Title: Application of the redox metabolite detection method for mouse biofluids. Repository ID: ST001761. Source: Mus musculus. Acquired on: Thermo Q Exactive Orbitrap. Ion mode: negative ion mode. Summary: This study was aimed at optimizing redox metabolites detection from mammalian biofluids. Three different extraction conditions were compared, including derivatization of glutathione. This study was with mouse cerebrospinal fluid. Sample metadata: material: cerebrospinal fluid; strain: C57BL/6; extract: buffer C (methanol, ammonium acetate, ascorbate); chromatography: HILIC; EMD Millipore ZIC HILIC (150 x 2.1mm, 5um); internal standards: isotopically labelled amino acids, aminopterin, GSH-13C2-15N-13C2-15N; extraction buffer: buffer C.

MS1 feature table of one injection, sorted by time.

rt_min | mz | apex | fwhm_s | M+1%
0.89 | 159.066 | 2.7e4 | 18 | -
0.89 | 223.134 | 2.5e4 | 5 | -
0.89 | 372.067 | 2.0e4 | 6 | -
0.91 | 198.005 | 2.2e4 | 15 | -
0.94 | 197.958 | 2.3e4 | 81 | -
0.96 | 394.965 | 7.5e4 | 5 | -
0.96 | 213.150 | 1.9e4 | 21 | -
0.96 | 194.940 | 1.8e4 | 15 | -
0.99 | 341.196 | 2.6e4 | 6 | -
0.99 | 165.997 | 2.3e4 | 63 | -
0.99 | 180.989 | 2.1e4 | 8 | -
0.99 | 143.035 | 2.0e4 | 21 | -
0.99 | 146.966 | 1.9e4 | 23 | -
1.01 | 134.047 | 4.2e4 | 35 | -
1.01 | 77.970 | 1.9e4 | 5 | -
1.01 | 221.118 | 1.7e4 | 7 | -
1.01 | 166.023 | 1.7e4 | 14 | -
1.03 | 283.256 | 2.6e4 | 23 | -
1.04 | 221.182 | 2.6e4 | 8 | -
1.06 | 199.134 | 2.3e4 | 84 | -
1.06 | 247.170 | 1.8e4 | 8 | -
1.09 | 223.076 | 1.9e4 | 5 | -
1.11 | 168.013 | 1.9e4 | 21 | -
1.14 | 173.118 | 1.9e4 | 27 | -
1.14 | 94.030 | 1.9e4 | 9 | -
1.14 | 212.002 | 1.9e4 | 30 | -
1.19 | 394.965 | 6.4e4 | 3 | -
1.19 | 96.970 | 2.6e4 | 149 | -
1.19 | 156.943 | 2.3e4 | 18 | -
1.19 | 167.038 | 1.8e4 | 23 | -
1.21 | 113.097 | 1.9e4 | 35 | -
1.24 | 114.020 | 2.3e4 | 15 | -
1.24 | 227.129 | 1.8e4 | 12 | -
1.26 | 465.305 | 2.5e4 | 18 | -
1.26 | 152.043 | 2.3e4 | 8 | -
1.26 | 166.023 | 1.9e4 | 27 | -
1.26 | 153.031 | 1.7e4 | 32 | -
1.26 | 219.940 | 1.7e4 | 8 | -
1.26 | 139.076 | 1.7e4 | 39 | -
1.26 | 259.921 | 1.6e4 | 5 | -
1.29 | 310.878 | 2.4e4 | 64 | -
1.29 | 86.025 | 1.9e4 | 9 | -
1.31 | 145.014 | 2.1e4 | 8 | -
1.34 | 163.077 | 2.0e4 | 21 | -
1.34 | 133.014 | 1.9e4 | 17 | -
1.34 | 94.984 | 1.9e4 | 8 | -
1.34 | 108.046 | 1.6e4 | 12 | -
1.36 | 166.066 | 2.0e4 | 45 | -
1.36 | 143.035 | 1.7e4 | 9 | -
1.39 | 96.977 | 1.0e5 | 57 | -
1.39 | 163.062 | 6.5e4 | 39 | -
1.39 | 137.024 | 2.8e4 | 57 | -
1.39 | 257.981 | 2.7e4 | 3 | -
1.41 | 327.190 | 1.9e4 | 6 | -
1.41 | 236.979 | 1.8e4 | 5 | -
1.41 | 297.280 | 1.8e4 | 11 | -
1.41 | 113.036 | 1.7e4 | 6 | -
1.43 | 394.965 | 3.7e4 | 3 | -
1.44 | 126.092 | 2.1e4 | 17 | -
1.44 | 350.870 | 1.9e4 | 5 | -
1.44 | 416.842 | 1.7e4 | 8 | -
1.44 | 321.895 | 1.6e4 | 5 | -
1.46 | 238.128 | 2.9e4 | 5 | -
1.46 | 80.012 | 1.8e4 | 36 | -
1.46 | 140.035 | 1.8e4 | 8 | -
1.49 | 213.143 | 2.3e4 | 21 | -
1.49 | 112.988 | 1.8e4 | 24 | -
1.51 | 141.092 | 4.0e4 | 32 | -
1.51 | 145.087 | 2.1e4 | 5 | -
1.54 | 394.965 | 7.4e4 | 3 | -
1.54 | 114.936 | 5.6e4 | 17 | -
1.54 | 134.047 | 3.4e4 | 21 | -
1.54 | 232.925 | 3.4e4 | 8 | -
1.54 | 133.066 | 2.8e4 | 134 | -
1.54 | 130.993 | 1.9e4 | 6 | -
1.54 | 130.096 | 1.7e4 | 8 | -
1.56 | 219.940 | 2.1e4 | 20 | -
1.56 | 173.118 | 2.1e4 | 20 | -
1.56 | 213.015 | 2.0e4 | 45 | -
1.56 | 295.264 | 1.7e4 | 9 | -
1.56 | 123.020 | 1.7e4 | 17 | -
1.59 | 138.941 | 1.9e4 | 63 | -
1.59 | 192.103 | 1.8e4 | 8 | -
1.61 | 135.045 | 4.6e4 | 62 | -
1.61 | 134.047 | 4.1e4 | 14 | -
1.61 | 262.153 | 2.4e4 | 14 | -
1.61 | 236.096 | 1.9e4 | 15 | -
1.61 | 236.174 | 1.6e4 | 6 | -
1.64 | 234.158 | 2.6e4 | 13 | -
1.64 | 125.024 | 2.1e4 | 15 | -
1.64 | 194.940 | 2.1e4 | 39 | -
1.64 | 257.981 | 2.1e4 | 6 | -
1.64 | 233.191 | 2.0e4 | 11 | -
1.64 | 113.097 | 1.9e4 | 38 | -
1.64 | 166.957 | 1.8e4 | 35 | -
1.64 | 222.915 | 1.7e4 | 6 | -
1.69 | 145.051 | 5.9e4 | 125 | -
1.69 | 151.077 | 2.6e4 | 86 | -
1.69 | 145.087 | 2.0e4 | 6 | -
1.72 | 232.925 | 2.8e4 | 5 | -
